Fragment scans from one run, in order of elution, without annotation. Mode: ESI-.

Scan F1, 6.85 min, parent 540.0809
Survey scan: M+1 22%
78.9589[667]
96.9572[333]
158.9215[286]
175.0239[333]
179.0326[286]
179.8722[286]
192.9909[667]
194.9147[333]
210.9917[333]
214.0134[286]
218.0099[286]
272.9507[667]
317.1642[286]
328.0452[333]
344.0105[286]
346.0309[333]
356.1817[286]
392.2596[286]
408.0121[1000]
409.1710[286]
419.1261[286]
422.0138[286]
426.0390[333]
442.0710[286]
452.1800[286]
460.1819[286]
462.1223[286]
480.1826[286]
519.6265[286]
522.0446[286]
538.3757[286]

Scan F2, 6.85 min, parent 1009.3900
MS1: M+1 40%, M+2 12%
96.9585[500]
113.0207[429]
194.9324[429]
268.0992[429]
292.8833[429]
389.0903[429]
447.0518[429]
463.1561[1000]
481.1747[429]
539.8440[429]
540.0693[500]
540.3829[429]
545.1465[500]
717.2045[500]
762.8172[429]
813.8480[500]
814.1247[429]
911.2408[500]
911.4360[429]
912.3187[429]
920.9514[429]
963.0407[429]
965.2530[429]
991.2642[429]
991.3926[429]
1006.2041[500]
1006.4537[429]
1006.9487[429]

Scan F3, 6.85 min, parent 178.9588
59.0157[102]
76.9723[68]
79.9585[68]
81.9499[34]
82.9656[29]
90.9696[34]
94.9802[68]
95.9510[68]
96.0653[29]
96.9613[1000]
98.9530[102]
116.9567[29]
118.9407[68]
119.9375[68]
120.9415[68]
134.9597[136]
136.0557[29]
151.9245[102]
156.9276[68]
160.9172[29]

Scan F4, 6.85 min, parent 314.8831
96.9599[1000]
136.9407[66]
216.8949[379]
254.8565[22]
255.2290[22]

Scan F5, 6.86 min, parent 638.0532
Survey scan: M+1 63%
78.9601[90]
96.9599[359]
101.0200[77]
128.0389[77]
166.0216[77]
172.0599[77]
194.9107[90]
195.0520[90]
195.9244[77]
216.9053[77]
229.0712[77]
246.8926[77]
248.0887[77]
277.8643[77]
292.8928[90]
311.0745[77]
328.0349[90]
330.8329[77]
338.8585[77]
339.9640[77]
346.0464[77]
372.1667[77]
425.1430[77]
439.1239[90]
513.1500[77]
517.7443[77]
538.3819[77]
539.7621[77]
539.9221[90]
540.0397[1000]
544.1426[77]
558.0477[449]
560.6833[77]
576.1924[90]
594.1650[90]
598.2001[90]

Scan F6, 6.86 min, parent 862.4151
96.9571[400]
194.9382[171]
197.0551[171]
216.9053[200]
218.9029[200]
273.0783[200]
301.0953[600]
318.1309[400]
336.8695[171]
474.7595[171]
502.1284[171]
528.7605[171]
529.2130[200]
534.7621[171]
540.0625[200]
541.0983[171]
552.1310[171]
558.0443[171]
575.1978[400]
605.2635[171]
606.0590[171]
612.1771[171]
638.2200[171]
666.2119[171]
675.6980[171]
682.1829[171]
686.1528[171]
764.1953[200]
764.3002[200]
765.0580[171]
771.3016[171]
773.2581[171]
775.1545[171]
776.1252[171]
782.3665[171]
803.2783[1000]

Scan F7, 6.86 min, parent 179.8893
59.0136[1000]
78.9613[428]
79.9597[428]
95.9441[428]
96.9613[1000]
97.9657[428]
99.9213[1000]
115.9134[428]
120.9337[500]
121.9450[500]
135.9558[500]
148.0420[428]
152.9343[1000]

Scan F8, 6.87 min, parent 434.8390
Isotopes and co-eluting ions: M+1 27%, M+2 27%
87.0113[35]
96.9585[461]
193.0357[53]
216.9094[1000]
238.8771[121]
314.8583[217]
336.8438[163]

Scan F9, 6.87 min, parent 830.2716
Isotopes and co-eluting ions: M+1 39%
79.9572[250]
96.9627[1000]
136.9473[214]
194.9245[500]
216.8990[250]
225.0352[214]
268.0461[214]
273.1015[214]
314.8658[250]
347.0091[214]
380.0784[214]
460.0671[214]
463.0863[750]
464.0939[500]
492.1707[250]
516.1786[214]
528.5117[214]
532.1979[214]
536.8146[214]
542.6096[214]
572.1281[500]
699.6806[214]
709.2216[214]
711.2289[214]
714.2791[214]
729.2675[250]
730.3343[214]
731.5957[214]
732.2420[1000]
732.4550[214]
732.6261[214]
734.3007[214]
736.1374[214]
750.2123[214]
790.2437[500]
812.2568[250]

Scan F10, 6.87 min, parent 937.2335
96.9640[45]
118.1191[38]
173.0087[38]
194.9323[38]
300.0233[38]
366.1402[38]
463.0440[45]
464.1060[38]
469.2456[38]
472.7682[45]
590.1093[38]
619.1439[38]
657.1964[38]
687.1286[38]
713.9261[38]
715.1395[38]
717.2982[38]
722.8416[38]
732.2610[45]
740.6281[45]
741.6572[45]
794.8250[45]
830.2341[45]
838.6330[45]
839.0074[45]
839.3412[45]
839.6304[45]
839.8299[45]
853.0972[38]
854.5550[38]
856.8447[38]
857.2109[1000]
857.5154[38]
858.2357[38]
862.5928[38]
893.4224[45]

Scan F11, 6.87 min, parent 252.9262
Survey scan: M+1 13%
76.9710[49]
79.9622[57]
83.0540[114]
96.9613[1000]
100.9254[57]
124.0068[49]
127.0375[57]
132.9300[49]
136.9358[57]
154.9517[229]
156.9347[114]
163.8864[49]
172.9552[57]
181.0880[49]
192.9499[49]
234.8974[114]

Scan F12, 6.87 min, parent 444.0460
78.9551[61]
79.9572[61]
80.9657[26]
87.0061[26]
88.0276[26]
94.0294[26]
96.9585[1000]
98.9572[26]
113.0595[26]
124.0083[26]
132.0242[26]
133.0094[26]
134.0536[26]
145.0615[26]
156.0329[26]
183.0411[26]
192.0861[26]
197.0749[26]
203.0277[26]
209.1281[26]
211.0039[26]
213.0830[26]
224.9447[26]
227.0827[26]
254.0048[26]
255.9503[26]
258.0319[26]
282.0333[26]
292.0613[26]
303.1595[26]
316.0290[26]
318.0432[26]
323.1941[26]
328.0222[26]
346.0622[61]
426.0447[31]

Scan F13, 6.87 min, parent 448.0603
79.9610[232]
87.0087[99]
88.0091[99]
96.9599[1000]
98.9530[116]
124.0083[99]
133.0061[99]
137.0164[99]
145.0141[99]
165.0398[99]
166.0126[99]
170.9521[99]
174.0361[116]
175.0201[232]
184.0959[99]
192.0413[99]
195.1463[99]
197.0551[99]
207.0280[99]
238.0763[99]
239.0096[99]
265.9955[99]
266.1101[99]
268.0393[99]
289.0025[99]
309.9825[99]
310.1779[99]
322.1313[99]
324.1497[99]
338.0907[99]
350.2181[99]
361.0890[99]
369.1581[99]
385.1887[99]
386.1381[99]
431.0543[99]

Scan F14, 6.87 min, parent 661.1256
96.9599[239]
224.0729[39]
254.0787[39]
258.0522[79]
272.0830[59]
304.0581[336]
306.0683[268]
338.0494[99]
545.1004[39]
561.3558[39]
563.1152[1000]

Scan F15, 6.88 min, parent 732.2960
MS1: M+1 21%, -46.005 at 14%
87.0126[214]
96.9585[750]
124.0083[250]
174.9327[214]
179.9890[214]
216.9032[214]
257.0711[214]
306.0732[250]
338.0494[250]
341.0870[250]
365.0950[500]
383.1092[250]
529.1711[1000]
554.1274[250]
563.1252[500]
567.2379[250]
575.1743[214]
602.7286[214]
612.7441[214]
615.8614[214]
620.6870[214]
625.1379[214]
628.0611[214]
630.1654[214]
632.2414[214]
634.2288[250]
634.6394[214]
634.8837[214]
636.0386[214]
643.2179[214]
651.2764[214]
660.0204[214]
661.1437[250]
681.1704[214]
688.2048[250]
714.2155[250]

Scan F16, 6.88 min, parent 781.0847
96.9585[389]
98.9558[111]
216.1774[111]
216.9053[1000]
226.0758[111]
234.0732[111]
312.0122[111]
330.8381[111]
331.8511[111]
383.1229[111]
414.2007[111]
421.1509[111]
472.7592[111]
477.1817[111]
484.0952[111]
526.2076[111]
553.1255[130]
563.1085[130]
585.1121[130]
606.0729[111]
622.9227[111]
652.1841[111]
657.1965[111]
659.1181[111]
661.0316[130]
681.2805[111]
683.0789[389]
683.5969[111]
685.1336[111]
686.2670[111]
700.2422[111]
701.0828[111]
704.3126[111]
714.2793[111]
732.2574[389]
737.2971[130]

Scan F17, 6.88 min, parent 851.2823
101.0257[44]
194.9284[51]
216.9074[154]
234.0711[51]
315.1252[103]
425.0388[44]
437.1385[760]
440.7865[44]
443.0021[44]
444.2926[44]
464.7633[44]
466.8773[44]
473.1229[44]
709.2516[44]
711.1804[51]
719.2983[44]
731.2310[44]
735.2532[51]
736.1757[44]
746.0689[44]
753.2680[1000]
757.2807[44]
763.4032[44]
768.4047[44]
771.3212[44]
774.7557[44]
781.1957[44]
783.2120[44]
791.2595[44]
798.3552[44]
806.7793[44]
807.3063[44]
811.7685[44]
820.8989[51]
833.1442[51]
833.3591[51]

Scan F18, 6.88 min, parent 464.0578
73.0318[32]
79.9622[21]
87.0126[54]
96.9599[1000]
99.0103[21]
101.0228[245]
115.0059[32]
145.0158[225]
157.0122[43]
175.0220[252]
247.0429[21]
321.0477[32]
366.0703[21]
446.0984[21]

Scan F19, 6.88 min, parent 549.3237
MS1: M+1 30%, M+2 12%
96.9599[1000]

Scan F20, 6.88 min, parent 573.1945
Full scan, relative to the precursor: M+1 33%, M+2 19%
89.0258[750]
96.9599[500]
98.9572[214]
105.9908[214]
113.0252[500]
118.9193[214]
131.0330[250]
132.0355[214]
143.0476[214]
161.0474[1000]
175.0257[500]
224.0687[500]
243.0436[250]
251.0837[500]
258.0612[500]
272.0900[500]
287.0849[250]
304.0654[500]
306.0831[500]
321.0905[250]
411.1090[250]
421.1538[214]
427.0954[250]
430.0920[214]
431.1535[214]
431.9972[214]
452.9632[214]
456.2621[214]
457.1150[214]
461.4790[214]
475.1639[250]
483.3194[250]
495.1339[250]
513.1628[500]
555.2527[250]
563.1285[500]

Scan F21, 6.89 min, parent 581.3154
79.9635[30]
96.9599[1000]
98.9558[26]
101.9033[26]
111.0173[26]
125.0370[26]
126.0416[26]
142.0610[26]
146.0397[26]
148.9616[26]
160.0289[26]
174.9309[30]
193.0338[26]
201.0901[26]
211.0060[26]
219.1110[26]
238.8749[26]
243.0546[30]
394.0874[26]
417.2723[26]
421.0760[61]
431.0981[26]
449.2680[26]
461.0474[30]
465.9850[26]
466.9624[26]
469.2427[26]
472.7561[26]
476.2029[26]
482.1523[26]
483.1371[30]
501.1528[26]
502.1254[26]
541.1147[61]
573.0833[30]
581.3178[30]

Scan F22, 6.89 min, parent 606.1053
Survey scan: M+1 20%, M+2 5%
78.9601[60]
158.9233[57]
176.9309[37]
272.9529[124]
282.0403[351]
300.0453[151]
323.0248[175]
362.0082[305]
384.9846[1000]
402.9862[275]

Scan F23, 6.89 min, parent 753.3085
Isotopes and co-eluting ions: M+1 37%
234.0603[28]
282.0356[28]
300.0478[38]
323.0198[28]
362.0002[38]
384.9819[136]
402.9862[28]
437.1414[85]
606.0729[1000]
753.2988[28]

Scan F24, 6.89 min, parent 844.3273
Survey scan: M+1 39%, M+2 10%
87.0100[77]
129.0235[77]
175.0220[155]
292.0974[566]
437.1356[155]
473.1504[66]
509.1500[77]
551.1872[155]
569.1874[1000]
627.9801[66]
663.0276[66]
671.3472[66]
678.6823[66]
679.5795[66]
680.1915[77]
684.2253[66]
685.3138[66]
691.2238[66]
702.3262[66]
706.1637[66]
733.6917[66]
740.0700[77]
744.2736[66]
745.2516[66]
745.7274[66]
746.1918[77]
753.2526[77]
753.7540[66]
764.1877[66]
775.8983[66]
782.2055[66]
798.6490[66]
800.3657[77]
809.3599[66]
826.3152[66]
841.6434[77]

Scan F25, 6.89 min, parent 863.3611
50.9075[109]
96.9641[109]
142.0459[94]
216.0534[94]
234.0560[94]
245.1118[94]
260.1265[94]
292.1021[219]
319.1193[94]
346.0648[94]
353.0747[94]
402.9805[94]
476.2183[94]
486.1659[94]
491.1082[94]
504.1712[109]
529.2293[94]
529.7985[94]
541.0591[94]
569.1639[109]
727.3448[94]
739.4050[94]
747.3323[94]
761.1955[94]
763.2440[94]
765.3419[109]
765.9797[109]
783.1451[94]
800.3458[94]
801.2883[94]
803.1192[94]
804.2865[109]
808.3288[94]
843.2872[109]
844.2628[1000]
847.2708[109]

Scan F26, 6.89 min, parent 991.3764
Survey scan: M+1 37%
96.9558[214]
129.0172[214]
175.0294[214]
179.0344[214]
194.0465[214]
216.9012[250]
229.0819[214]
229.7886[214]
395.1650[214]
418.0248[214]
503.1808[214]
519.1619[214]
563.1385[214]
576.8944[214]
606.0660[250]
621.1808[1000]
669.2770[214]
689.2301[214]
728.0386[214]
742.9898[214]
744.2314[214]
761.0637[214]
780.3201[214]
793.3758[250]
796.3036[214]
803.2586[214]
817.9703[214]
819.7840[214]
831.3117[214]
863.3195[500]
863.5136[214]
871.1080[214]
871.9335[214]
891.3403[214]
893.2587[250]
973.1759[250]

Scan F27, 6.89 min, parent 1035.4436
96.9641[286]
98.9698[286]
174.9383[286]
188.9921[286]
194.9225[286]
223.9951[286]
251.1193[286]
285.1120[286]
300.0234[333]
309.0380[286]
321.0502[286]
347.0563[286]
349.1880[286]
442.0827[286]
448.0536[286]
606.0764[667]
725.9963[333]
800.3855[286]
831.3401[286]
839.8749[286]
848.2691[333]
859.3107[286]
879.2106[286]
880.8197[286]
934.0688[286]
937.2498[667]
937.8522[333]
938.3472[286]
939.3677[286]
943.3258[286]
975.0356[286]
986.3148[333]
991.3481[1000]
1017.2266[333]
1017.8093[333]
1032.1118[333]

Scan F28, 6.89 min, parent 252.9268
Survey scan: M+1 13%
59.0157[108]
78.9176[126]
79.9610[108]
80.9669[253]
88.9887[108]
93.0305[108]
94.9830[108]
96.9599[1000]
111.0469[108]
122.0350[108]
124.0177[108]
127.0755[126]
136.9325[126]
151.0235[108]
154.9412[126]
156.0698[108]
156.9259[126]
162.9738[108]
171.0678[108]
192.0413[108]
192.9440[108]
209.1606[126]

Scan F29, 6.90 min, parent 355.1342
59.0147[22]
72.9910[45]
79.9585[45]
83.0463[22]
85.0276[22]
87.0113[45]
96.9613[1000]
101.0228[22]
112.0428[22]
114.0569[22]
152.9917[22]
179.0175[22]
193.0280[22]
195.0462[45]
311.0919[22]

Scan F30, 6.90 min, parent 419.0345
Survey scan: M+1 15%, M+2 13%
42.0014[70]
61.9898[209]
79.9622[139]
96.9585[1000]
124.0177[70]
145.0192[70]
174.9383[139]
178.9423[70]
235.0417[70]
236.8571[60]
236.9588[60]
251.0392[60]
253.0538[70]
257.8604[60]
259.0261[60]
260.8750[60]
274.8531[60]
279.0369[70]
280.9604[60]
287.1206[60]
288.1264[60]
289.0742[60]
292.9265[60]
298.0914[60]
305.0366[70]
307.0304[70]
316.9040[60]
317.8854[60]
319.2900[60]
320.8941[60]
331.2779[60]
332.0508[70]
333.0939[60]
338.1967[70]
356.2214[209]
375.0977[70]

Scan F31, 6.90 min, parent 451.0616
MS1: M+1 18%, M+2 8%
79.9597[34]
80.9164[34]
83.0143[29]
87.0087[68]
96.9585[1000]
98.0590[29]
98.9502[34]
100.0393[68]
115.0089[68]
142.0526[34]
175.0257[102]
188.9515[34]
193.0319[68]
195.0521[137]
216.0390[34]
225.1597[34]
234.0603[68]
276.0870[29]
281.1065[29]
286.0667[34]
287.0516[29]
290.2485[29]
293.3260[29]
298.0501[29]
302.9760[29]
305.1029[29]
313.0084[29]
313.1277[29]
317.0491[29]
325.0942[29]
330.8509[29]
333.1349[29]
335.0254[29]
346.0465[34]
353.0774[137]
432.9938[34]

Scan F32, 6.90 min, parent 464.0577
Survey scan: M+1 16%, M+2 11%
73.0222[34]
79.9560[34]
85.0263[34]
87.0100[69]
96.9585[1000]
101.0243[172]
115.0044[34]
130.0840[34]
145.0158[222]
146.0431[30]
151.0356[30]
157.0069[34]
175.0238[138]
201.0522[34]
226.0695[34]
230.1019[30]
261.1156[30]
265.1253[30]
275.0442[30]
281.0076[30]
300.1646[30]
303.0347[34]
321.0427[103]
322.1061[30]
330.1254[34]
330.8969[30]
331.1168[30]
340.7497[30]
344.1277[30]
344.8946[30]
347.9129[30]
349.0672[30]
353.0721[30]
366.0677[34]
398.1906[34]
451.3167[34]

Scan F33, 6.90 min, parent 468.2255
59.0147[25]
71.0116[25]
79.9535[51]
80.9644[51]
89.0205[25]
96.9585[1000]
106.0313[22]
110.0186[22]
111.0098[22]
129.0124[25]
131.0282[25]
140.0349[51]
142.0543[25]
154.0190[25]
157.0157[25]
159.0207[25]
175.0108[25]
190.0755[25]
223.9951[25]
225.0037[25]
230.0699[25]
247.0826[25]
248.0755[51]
290.0905[25]
315.0305[25]
339.0733[25]
340.2388[22]
346.0517[22]
346.9961[22]
362.0911[51]
375.0596[76]
385.0729[101]
388.0514[51]
389.0708[25]
401.0279[25]
411.1290[25]

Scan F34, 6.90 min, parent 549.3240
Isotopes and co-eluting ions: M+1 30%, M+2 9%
96.9599[1000]

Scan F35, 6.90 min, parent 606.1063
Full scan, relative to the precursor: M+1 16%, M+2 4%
78.9576[49]
272.9576[89]
282.0356[333]
300.0502[78]
323.0273[117]
362.0029[285]
384.9846[1000]
402.9918[238]

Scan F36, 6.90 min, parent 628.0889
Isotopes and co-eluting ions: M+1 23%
282.0427[33]
362.0136[22]
384.9874[106]
402.9946[30]
585.0475[52]
606.0729[1000]

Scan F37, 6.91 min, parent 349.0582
41.0056[107]
44.9975[92]
46.0032[92]
57.0407[107]
59.0157[215]
61.9865[215]
67.0205[215]
68.9929[107]
72.9970[107]
83.0079[107]
84.9952[322]
87.0074[941]
89.0285[215]
95.0145[107]
96.9613[215]
101.0257[215]
111.0113[322]
112.9923[1000]
115.0029[430]
127.0708[107]
129.0188[107]
130.9928[107]
137.0164[107]
139.0041[107]
145.0632[107]
157.0140[430]
163.0258[107]
175.0257[215]
176.0255[92]
178.9931[92]
180.0513[92]
182.9897[92]
185.0237[92]
195.0128[92]
218.9633[107]
246.9236[107]

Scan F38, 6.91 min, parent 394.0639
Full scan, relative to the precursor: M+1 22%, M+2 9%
41.9960[155]
59.0201[180]
60.0131[155]
61.9887[155]
71.0199[155]
73.0318[155]
78.9564[155]
80.9644[180]
82.0326[155]
83.0092[155]
87.0113[361]
96.9585[1000]
110.0289[541]
112.0919[155]
113.0162[155]
115.0406[155]
116.9278[155]
138.9676[361]
157.0034[180]
174.0621[180]
178.0449[180]
193.0358[155]
195.0501[361]
198.0605[180]
198.9951[180]
216.0390[155]
218.0140[901]
218.2029[155]
219.9939[180]
221.0414[155]
249.0326[180]
260.0336[180]
282.0356[361]
286.0382[361]
356.2161[180]
376.0209[180]

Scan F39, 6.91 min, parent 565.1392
72.9922[119]
95.9483[119]
96.9558[358]
111.9937[102]
112.9520[119]
125.0323[102]
126.0148[102]
145.0632[119]
213.1241[239]
224.0687[119]
225.0543[119]
226.0610[119]
227.0636[239]
228.0600[119]
253.0471[119]
254.0742[119]
258.0319[239]
260.0608[119]
271.0617[119]
272.0830[119]
274.0918[119]
304.0581[239]
305.0783[119]
306.0585[358]
308.0753[239]
339.0992[119]
342.9556[102]
375.0623[119]
381.0819[119]
389.0514[119]
407.1211[119]
425.1257[239]
477.1878[477]
485.1470[1000]
521.2100[239]
563.3353[119]

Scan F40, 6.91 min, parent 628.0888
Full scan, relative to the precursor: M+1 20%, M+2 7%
78.9613[41]
182.0177[41]
198.9218[81]
216.9281[81]
240.9231[81]
243.0173[41]
262.0111[41]
282.0403[81]
294.9238[41]
300.0599[122]
300.9540[81]
312.9512[122]
323.0299[41]
365.9736[41]
381.9576[81]
383.9816[122]
393.0670[41]
393.9731[41]
401.9881[638]
406.9453[122]
424.9693[416]
426.0447[41]
434.0354[81]
444.0142[203]
455.9980[41]
456.2862[41]
474.0036[81]
485.1470[41]
495.0151[462]
508.0978[81]
513.0323[122]
516.0223[122]
549.0283[81]
565.1078[81]
567.0571[81]
585.0441[1000]

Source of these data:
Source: Haliotis discus hannai
Acquired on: ABI Sciex 5600 TripleTOF
Preparation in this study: Hepatopancreas of three pooled abalones ground in liquid nitrogen, extracted with methanol:acetonitrile:water 2:2:1, dried and reconstituted; HILIC UHPLC (BEH Amide) on TripleTOF 6600, positive and negative mode.
This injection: acclimation: 30 °C for 62 days; treatment: 31 °C acute heat for 3 hours; material: hepatopancreas; method: negative ion mode, HILIC; heat exposure: group H exposure to 31°C for 3hours
Project: Metabolomics Adaptation of Juvenile Pacific Abalone Haliotis discus hannai to Heat Stress
